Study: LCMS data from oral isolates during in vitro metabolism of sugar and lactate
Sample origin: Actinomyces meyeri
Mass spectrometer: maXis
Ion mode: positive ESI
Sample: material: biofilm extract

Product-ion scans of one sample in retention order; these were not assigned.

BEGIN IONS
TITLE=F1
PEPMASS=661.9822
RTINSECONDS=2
163.9370 10
236.9200 14
407.8776 9
455.7749 10
457.7825 13
506.3216 11
508.7472 10
526.9207 9
547.2552 13
590.7854 11
622.3484 12
644.0269 12
659.9844 100
661.9742 16
END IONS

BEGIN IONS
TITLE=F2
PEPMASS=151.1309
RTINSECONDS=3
100.9541 12
104.0083 12
104.0530 14
107.0731 11
113.9407 12
119.0658 11
120.0835 24
132.0009 33
134.0950 69
135.1033 100
136.1062 38
137.1098 14
148.1113 15
151.1299 61
END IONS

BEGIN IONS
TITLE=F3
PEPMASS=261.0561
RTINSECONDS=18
156.9819 10
160.9666 13
164.9297 11
178.9792 18
192.9936 8
196.9768 12
208.0084 8
227.0148 9
229.0319 10
237.9964 15
240.9772 9
243.0441 16
245.0531 8
261.0577 100
END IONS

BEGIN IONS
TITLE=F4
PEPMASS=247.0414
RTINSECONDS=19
112.0030 10
124.9546 12
131.0015 13
170.9113 9
172.0932 10
177.0392 11
180.0228 9
182.0042 8
189.0300 10
219.9253 9
221.0483 9
228.9747 10
229.0330 29
247.0419 100
END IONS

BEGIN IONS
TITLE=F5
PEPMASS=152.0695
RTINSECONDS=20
120.0799 9
122.0918 6
132.0048 4
134.0965 31
135.1039 39
136.1073 13
150.1274 100
END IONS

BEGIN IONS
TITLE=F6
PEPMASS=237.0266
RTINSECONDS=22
100.9920 8
102.9817 8
110.0709 41
131.0014 12
143.0308 8
152.9961 15
154.0739 8
166.0175 10
166.0620 12
178.9667 13
192.0241 8
207.1164 9
219.1222 9
235.1182 100
END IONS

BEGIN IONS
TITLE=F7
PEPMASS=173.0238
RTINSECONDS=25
109.0256 19
121.0259 12
126.0425 11
132.0044 16
135.0619 12
142.9618 11
146.0623 13
153.0125 11
154.0358 12
154.9387 15
156.9799 19
171.0618 15
171.1489 16
173.0249 100
END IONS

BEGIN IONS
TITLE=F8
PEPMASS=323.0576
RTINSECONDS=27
129.0656 11
157.0989 11
173.0226 100
173.0798 17
195.0053 24
204.1768 11
207.0591 11
208.0482 12
220.0639 12
242.9990 12
248.0258 13
299.0205 17
319.0962 18
321.0934 33
END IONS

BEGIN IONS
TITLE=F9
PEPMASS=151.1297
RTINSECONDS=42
108.0430 5
117.0696 4
118.0234 6
120.0814 12
124.0773 4
128.0164 5
132.0034 5
134.0974 29
134.1237 6
135.1042 100
136.1053 6
137.0164 4
137.1096 8
151.1300 16
END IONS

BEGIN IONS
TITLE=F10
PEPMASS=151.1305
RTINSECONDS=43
104.0569 6
110.0130 6
112.0134 6
117.0072 6
120.0741 6
120.0789 10
120.9953 6
132.0020 10
134.0957 47
135.1038 100
136.1041 18
136.1280 7
149.0674 6
151.1303 29
END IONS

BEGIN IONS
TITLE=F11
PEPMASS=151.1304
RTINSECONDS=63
91.0569 9
97.9905 7
98.9760 9
106.0661 7
116.9297 9
122.0966 9
132.0000 12
134.0957 64
134.9532 7
135.1036 100
136.1060 21
136.9325 7
141.0620 10
151.1299 34
END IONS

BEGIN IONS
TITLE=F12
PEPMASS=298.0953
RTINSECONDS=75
136.0613 100
137.0728 8
145.0321 6
153.0223 6
164.0924 14
165.0916 6
209.0512 6
254.0673 7
257.0930 7
257.2461 13
273.0800 11
275.2550 11
291.0876 12
298.0940 24
END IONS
